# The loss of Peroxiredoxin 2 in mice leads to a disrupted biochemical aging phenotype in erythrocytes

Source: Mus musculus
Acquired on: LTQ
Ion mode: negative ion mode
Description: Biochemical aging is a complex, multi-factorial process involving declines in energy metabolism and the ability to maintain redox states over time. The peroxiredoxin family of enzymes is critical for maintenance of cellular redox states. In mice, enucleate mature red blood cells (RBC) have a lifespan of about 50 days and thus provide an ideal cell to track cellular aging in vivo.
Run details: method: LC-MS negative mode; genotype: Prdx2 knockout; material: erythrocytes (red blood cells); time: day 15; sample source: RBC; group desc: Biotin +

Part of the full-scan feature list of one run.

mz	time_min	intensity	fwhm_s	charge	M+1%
202.3	3.28	2.2e3	3	-	-
266.5	3.28	1.3e3	9	-	-
372.7	3.28	1.2e3	9	-	-
364.2	3.29	2.4e3	6	-	-
417.1	3.29	1.1e3	6	-	-
523.8	3.29	9.0e2	3	-	-
240.1	3.30	1.0e4	2	-	-
242.1	3.30	4.7e3	2	-	-
301.6	3.30	1.9e3	2	-	-
303.5	3.30	1.7e3	2	-	-
291.1	3.30	9.4e2	8	-	-
312.8	3.30	2.7e3	5	-	-
492.1	3.30	1.4e3	7	-	-
540.0	3.30	1.4e3	4	1	46
373.3	3.31	2.4e3	2	1	28
238.4	3.31	9.6e2	4	-	-
335.5	3.31	9.3e2	2	-	-
314.5	3.31	9.2e2	11	-	-
735.5	3.32	1.3e3	3	1	36
442.9	3.32	1.1e3	4	-	-
338.8	3.32	1.0e3	6	-	-
424.5	3.32	9.1e2	3	-	-
282.3	3.33	1.5e3	10	-	-
360.8	3.33	1.3e3	2	1	39
262.4	3.33	9.5e2	4	-	-
526.1	3.33	9.0e2	6	-	-
476.2	3.33	1.2e3	6	-	-
274.2	3.33	9.3e2	8	-	-
370.2	3.33	8.9e2	6	-	-
518.1	3.34	1.7e3	3	-	-
268.6	3.34	1.3e3	5	-	-
379.5	3.34	9.8e2	3	-	-
266.9	3.35	2.0e3	8	-	-
414.6	3.35	1.1e3	4	-	-
524.0	3.35	9.8e2	3	-	-
459.7	3.35	9.7e2	2	-	-
432.9	3.36	1.2e3	2	-	-
263.1	3.36	9.9e2	8	-	-
341.3	3.36	9.9e2	3	-	-
208.1	3.36	5.9e3	2	-	-
330.9	3.36	2.9e3	2	-	-
326.9	3.36	1.2e3	4	-	-
310.5	3.36	9.1e2	7	-	-
335.9	3.37	9.8e2	4	-	-
142.3	3.38	4.4e3	2	-	-
384.8	3.38	1.1e3	5	-	-
506.1	3.38	9.5e2	2	-	-
439.9	3.38	9.5e2	7	-	-
344.7	3.38	9.2e2	4	-	-
286.7	3.39	1.7e3	13	-	-
394.9	3.39	9.5e2	8	-	-
272.4	3.40	1.5e3	4	-	-
517.6	3.40	1.3e3	7	-	-
403.3	3.40	1.2e3	4	-	-
315.8	3.40	1.1e3	2	-	-
492.2	3.40	9.5e2	2	-	-
440.4	3.40	2.0e3	3	-	-
291.0	3.40	9.5e2	6	-	-
208.1	3.41	5.0e3	2	-	-
209.1	3.41	2.1e3	18	-	-
413.5	3.41	1.0e3	2	-	-
339.1	3.41	9.7e2	3	-	-
258.2	3.41	9.6e2	7	-	-
460.2	3.42	4.0e3	2	-	-
518.1	3.42	2.1e3	2	-	-
264.3	3.42	1.4e3	14	-	-
399.0	3.42	1.1e3	4	-	-
378.7	3.42	9.4e2	11	-	-
322.8	3.42	8.9e2	3	-	-
308.4	3.43	1.0e3	7	-	-
505.6	3.43	9.7e2	3	-	-
376.1	3.43	9.1e2	2	-	-
482.3	3.43	9.1e2	3	-	-
522.2	3.43	1.1e3	2	1	53
475.8	3.43	9.9e2	4	-	-
415.4	3.43	8.9e2	1	-	-
238.5	3.44	8.9e2	4	-	-
224.2	3.45	1.4e3	4	-	-
455.4	3.45	1.2e3	3	-	-
454.4	3.45	1.2e3	3	-	-
450.8	3.45	1.1e3	5	-	-
495.8	3.45	9.7e2	3	-	-
470.4	3.46	1.0e3	3	-	-
491.7	3.46	9.7e2	3	-	-
154.2	3.47	2.1e3	7	-	-
240.2	3.47	1.6e3	4	-	-
461.3	3.47	1.5e3	2	-	-
365.3	3.48	1.0e3	7	-	-
524.4	3.48	1.0e3	5	1	35
280.4	3.48	9.7e2	5	-	-
396.8	3.48	9.6e2	12	-	-
456.4	3.49	2.2e3	4	-	-
156.3	3.49	1.9e3	10	-	-
192.2	3.49	1.6e3	5	-	-
492.7	3.49	1.1e3	1	-	-
348.4	3.49	1.0e3	3	-	-
488.2	3.49	9.2e2	5	-	-
164.1	3.49	1.2e4	2	-	-
149.1	3.49	9.2e3	2	-	-
463.7	3.49	1.0e3	6	-	-
395.0	3.49	9.7e2	9	-	-
419.1	3.49	9.6e2	3	-	-
344.9	3.49	9.4e2	6	-	-
350.6	3.50	1.9e3	16	-	-
514.5	3.50	9.5e2	2	-	-
228.3	3.51	3.2e3	17	-	-
392.5	3.51	1.8e3	4	-	-
363.4	3.51	1.5e3	6	-	-
454.0	3.51	1.3e3	5	-	-
286.3	3.51	1.3e3	3	-	-
534.2	3.51	9.7e2	2	1	46
398.5	3.52	1.2e3	3	-	-
417.0	3.52	1.1e3	13	-	-
169.1	3.53	6.0e3	3	-	-
316.8	3.53	2.6e3	11	-	-
418.1	3.53	2.2e3	9	-	-
442.1	3.53	1.8e3	3	-	-
294.2	3.53	1.7e3	2	-	-
428.6	3.53	1.3e3	5	1	43
431.2	3.53	1.2e3	2	-	-
464.0	3.53	1.1e3	7	-	-
272.6	3.53	1.4e3	9	-	-
398.0	3.53	9.7e2	3	-	-
436.8	3.53	9.3e2	4	-	-
458.6	3.53	9.1e2	6	-	-
313.2	3.54	2.7e3	6	-	-
266.5	3.54	1.7e3	3	-	-
500.2	3.54	9.4e2	11	-	-
280.2	3.54	9.3e2	3	-	-
170.2	3.55	1.9e3	5	-	-
418.6	3.55	1.9e3	10	1	26
226.2	3.55	1.3e3	13	-	-
439.9	3.55	1.3e3	4	-	-
496.3	3.55	1.2e3	3	-	-
290.3	3.55	1.2e3	2	-	-
520.5	3.55	1.0e3	2	-	-
518.2	3.56	1.7e3	7	1	38
479.5	3.56	1.1e3	7	-	-
407.3	3.56	1.1e3	5	-	-
332.7	3.56	1.1e3	5	-	-
517.0	3.56	9.4e2	3	-	-
202.2	3.56	2.8e3	3	-	-
441.3	3.56	2.3e3	2	-	-
540.2	3.56	9.6e2	8	-	-
658.2	3.56	9.2e2	2	-	-
416.6	3.57	1.3e3	4	-	-
460.7	3.57	1.2e3	3	-	-
266.1	3.57	9.8e2	3	-	-
440.7	3.58	3.0e3	10	-	-
417.6	3.58	1.6e3	2	-	-
396.4	3.58	1.0e3	2	-	-
468.4	3.58	9.3e2	3	-	-
300.6	3.59	1.6e3	9	-	-
348.3	3.59	9.5e2	4	-	-
386.9	3.59	8.9e2	2	-	-
288.9	3.60	1.2e3	4	-	-
483.3	3.61	1.1e3	2	-	-
478.2	3.61	9.4e2	12	-	-
331.5	3.61	9.0e2	14	-	-
512.8	3.62	2.3e3	5	-	-
356.0	3.62	1.5e3	3	-	-
454.0	3.62	1.1e3	2	-	-
326.4	3.62	1.1e3	7	-	-
498.3	3.62	1.0e3	3	-	-
469.1	3.62	6.3e3	2	1	18
513.0	3.62	2.7e3	3	1	35
487.2	3.62	1.7e3	2	-	-
456.5	3.62	1.6e3	13	-	-
343.1	3.62	1.1e3	11	-	-
366.3	3.62	9.0e2	3	-	-
120.5	3.63	3.7e3	3	-	-
476.5	3.63	1.1e3	7	-	-
287.1	3.63	1.1e3	3	-	-
468.1	3.63	9.0e2	6	-	-
576.8	3.64	1.1e3	2	-	-
367.8	3.64	9.4e2	3	-	-
221.1	3.65	3.6e3	2	-	-
273.1	3.65	1.5e3	6	-	-
224.2	3.65	1.2e3	3	-	-
303.2	3.65	1.2e3	7	-	-
374.9	3.65	1.2e3	8	-	-
222.2	3.65	1.1e3	6	-	-
406.7	3.65	1.0e3	6	-	-
623.0	3.65	9.1e2	2	-	-
505.9	3.66	2.2e3	8	-	-
516.2	3.66	1.3e3	2	-	-
431.9	3.66	9.3e2	3	-	-
144.3	3.66	4.8e3	8	-	-
372.8	3.66	1.9e3	25	-	-
455.8	3.66	1.6e3	3	-	-
620.2	3.66	1.1e3	4	-	-
480.2	3.66	1.0e3	5	-	-
388.9	3.66	1.0e3	4	-	-
378.7	3.66	1.0e3	7	-	-
535.3	3.66	9.7e2	5	-	-
524.2	3.67	2.7e3	3	-	-
434.3	3.67	2.0e3	10	1	31
280.5	3.67	1.5e3	3	-	-
365.3	3.67	9.3e2	9	-	-
325.3	3.68	2.9e3	3	-	-
396.0	3.68	1.4e3	5	-	-
439.6	3.68	1.1e3	3	-	-
497.5	3.68	1.1e3	2	-	-
482.5	3.68	1.0e3	4	-	-
265.3	3.68	1.0e3	5	-	-
517.3	3.68	9.0e2	5	-	-
329.5	3.69	1.7e3	16	-	-
357.7	3.69	9.4e2	8	-	-
573.7	3.69	9.3e2	6	-	-
366.9	3.69	1.3e3	3	-	-
259.0	3.70	1.4e3	16	-	-
434.6	3.70	9.0e2	2	-	-
454.6	3.71	1.3e3	5	-	-
367.4	3.71	9.0e2	4	-	-
316.7	3.72	2.8e3	8	-	-
312.1	3.72	2.2e3	7	-	-
470.7	3.72	1.3e3	2	-	-
395.5	3.72	1.0e3	5	-	-
447.2	3.72	9.8e2	2	-	-
349.2	3.72	9.5e2	3	-	-
110.3	3.72	9.3e2	16	-	-
350.2	3.72	9.1e2	5	-	-
364.4	3.72	1.9e3	6	-	-
272.6	3.72	1.6e3	3	-	-
500.6	3.72	1.3e3	3	-	-
568.3	3.72	9.4e2	2	-	-
540.1	3.72	9.4e2	4	-	-
389.5	3.72	9.2e2	4	-	-
328.5	3.73	2.2e3	21	-	-
250.2	3.73	2.0e3	8	-	-
370.7	3.73	1.4e3	11	-	-
308.9	3.73	1.4e3	3	-	-
342.3	3.73	9.9e2	7	-	-
393.9	3.73	9.3e2	2	-	-
275.1	3.74	1.5e3	4	-	-
315.2	3.74	1.1e3	5	-	-
415.8	3.74	9.0e2	2	-	-
474.3	3.75	1.5e3	4	-	-
265.0	3.75	1.1e3	12	-	-
392.6	3.75	1.1e3	6	-	-
524.9	3.75	8.9e2	4	1	49
326.5	3.75	1.6e3	7	-	-
362.7	3.76	1.4e3	15	-	-
398.6	3.76	1.4e3	5	-	-
344.9	3.76	1.1e3	4	-	-
436.4	3.76	1.0e3	11	-	-
407.5	3.76	9.4e2	4	-	-
446.9	3.77	2.3e3	2	-	-
418.5	3.77	2.1e3	12	1	43
412.3	3.77	1.3e3	3	-	-
192.2	3.77	1.2e3	5	-	-
450.4	3.77	1.1e3	7	-	-
156.3	3.78	2.0e3	6	-	-
373.0	3.78	1.9e3	4	-	-
497.0	3.78	1.2e3	4	-	-
238.1	3.78	1.0e3	11	-	-
350.6	3.79	1.7e3	13	-	-
193.1	3.79	1.5e3	33	-	-
562.3	3.79	1.1e3	5	-	-
396.3	3.79	1.3e3	6	-	-
387.0	3.79	1.3e3	4	-	-
417.7	3.79	1.1e3	3	-	-
518.7	3.79	9.1e2	5	-	-
228.2	3.80	2.9e3	11	-	-
301.2	3.80	2.5e3	5	-	-
417.0	3.80	1.6e3	13	-	-
294.5	3.80	1.2e3	4	-	-
508.0	3.80	1.1e3	3	-	-
612.5	3.80	1.0e3	5	-	-
590.2	3.80	9.7e2	5	1	47
400.2	3.80	9.7e2	5	-	-
288.8	3.80	9.6e2	5	-	-
302.3	3.80	9.4e2	4	-	-
573.7	3.81	9.6e2	4	-	-
539.5	3.81	9.5e2	5	-	-
502.5	3.82	1.8e3	3	-	-
384.4	3.82	1.2e3	2	-	-
388.2	3.82	1.1e3	3	-	-
390.3	3.82	8.9e2	5	-	-
204.1	3.82	2.4e3	3	-	-
454.0	3.82	1.9e3	3	1	30
424.6	3.82	1.2e3	7	-	-
479.4	3.82	1.1e3	4	-	-
501.4	3.82	1.0e3	11	-	-
480.8	3.82	9.4e2	5	-	-
418.2	3.83	2.9e3	16	-	-
252.7	3.83	1.2e3	4	-	-
582.2	3.83	9.7e2	2	-	-
522.1	3.83	9.5e2	4	-	-
338.7	3.83	9.1e2	2	-	-
303.3	3.84	1.5e3	3	-	-
490.1	3.84	1.2e3	5	-	-
387.3	3.84	1.1e3	3	-	-
439.0	3.84	9.9e2	5	-	-
120.3	3.85	2.3e3	3	-	-
432.8	3.85	1.4e3	3	-	-
216.2	3.85	1.4e3	6	-	-
403.1	3.85	1.2e3	3	-	-
530.5	3.85	1.1e3	2	-	-
399.0	3.85	1.0e3	4	-	-
367.6	3.85	1.0e3	6	-	-
375.0	3.85	9.0e2	3	-	-
500.2	3.85	2.6e3	2	-	-
328.7	3.85	2.0e3	5	-	-
247.0	3.85	1.6e3	11	-	-
314.1	3.85	1.6e3	6	-	-
456.2	3.85	1.2e3	4	-	-
462.0	3.85	1.2e3	6	-	-
476.5	3.85	1.2e3	7	-	-
472.6	3.85	9.0e2	3	-	-
348.6	3.86	9.3e2	13	-	-
496.2	3.87	1.2e3	5	-	-
237.2	3.87	1.2e3	4	-	-
368.6	3.87	1.1e3	5	-	-
352.8	3.87	9.7e2	7	-	-
289.0	3.87	9.5e2	4	-	-
313.2	3.88	2.6e3	6	-	-
448.8	3.88	1.7e3	5	-	-
426.2	3.88	1.0e3	3	-	-
400.0	3.88	9.4e2	5	-	-
431.7	3.88	9.0e2	7	-	-
341.1	3.88	2.1e3	2	-	-
392.3	3.88	1.2e3	5	-	-
338.2	3.88	9.9e2	5	-	-
561.9	3.89	1.4e3	6	-	-
396.7	3.89	1.4e3	3	-	-
514.2	3.89	1.0e3	5	-	-
476.1	3.90	1.1e3	3	-	-
538.2	3.90	9.8e2	3	-	-
332.6	3.90	9.8e2	12	-	-
372.8	3.91	2.3e3	4	-	-
398.4	3.91	1.4e3	3	-	-
412.7	3.91	1.2e3	11	-	-
402.1	3.91	1.2e3	2	-	-
453.2	3.91	1.0e3	3	-	-
530.0	3.91	9.3e2	4	-	-
399.4	3.91	8.9e2	5	-	-
437.3	3.92	1.2e3	18	-	-
294.1	3.92	9.3e2	2	-	-
291.2	3.92	1.1e3	11	-	-
335.4	3.92	1.0e3	10	-	-
443.9	3.92	9.4e2	5	-	-
348.5	3.92	9.2e2	2	-	-
272.9	3.93	2.1e3	10	-	-
524.7	3.93	1.2e3	2	-	-
425.0	3.93	1.1e3	3	-	-
513.0	3.93	9.5e2	4	-	-
480.2	3.93	8.9e2	6	-	-
559.0	3.93	8.9e2	1	-	-
309.2	3.94	1.7e3	4	-	-
508.8	3.94	9.9e2	5	1	52
400.9	3.95	2.0e3	14	-	-
396.3	3.95	1.7e3	4	-	-
392.7	3.95	1.5e3	6	-	-
344.8	3.95	2.7e3	2	-	-
460.6	3.95	1.4e3	2	-	-
235.1	3.95	1.1e3	16	-	-
379.4	3.95	9.9e2	4	-	-
202.3	3.96	2.6e3	4	-	-
314.6	3.96	1.3e3	3	-	-
240.2	3.96	1.2e3	6	-	-
540.0	3.96	1.2e3	3	-	-
345.6	3.96	1.1e3	6	-	-
274.3	3.96	1.0e3	5	-	-
268.2	3.96	9.9e2	18	-	-
478.8	3.96	9.4e2	6	-	-
310.4	3.97	1.3e3	10	-	-
339.3	3.97	1.2e3	6	-	-
300.7	3.97	1.1e3	9	-	-
466.9	3.97	9.3e2	2	-	-
242.3	3.98	1.2e4	2	-	-
298.2	3.98	2.2e3	3	-	-
347.0	3.98	1.4e3	3	-	-
503.6	3.98	1.2e3	3	-	-
367.2	3.98	1.0e3	2	-	-
492.3	3.98	9.3e2	7	-	-
238.1	3.98	9.0e2	6	-	-
228.2	3.98	3.8e3	10	-	-
303.6	3.98	2.0e3	2	1	29
372.4	3.98	1.5e3	5	-	-
456.5	3.98	1.3e3	2	-	-
637.9	3.98	1.0e3	5	-	-
406.3	3.98	9.4e2	6	-	-
341.2	3.99	2.1e3	5	1	36
258.9	3.99	1.5e3	11	-	-
350.7	3.99	1.5e3	5	-	-
478.0	3.99	1.3e3	9	-	-
387.9	3.99	1.2e3	5	-	-
518.3	3.99	1.2e3	3	-	-
266.3	3.99	1.1e3	9	-	-
407.7	3.99	1.0e3	5	-	-
385.7	3.99	9.9e2	8	-	-
397.3	3.99	9.3e2	2	-	-
142.2	4.00	1.5e3	14	-	-
327.4	4.00	1.3e3	6	-	-
438.6	4.00	9.0e2	5	-	-
508.3	4.00	8.9e2	2	-	-
371.2	4.01	1.4e3	3	-	-
367.5	4.01	1.2e3	4	-	-
584.3	4.01	1.0e3	3	-	-
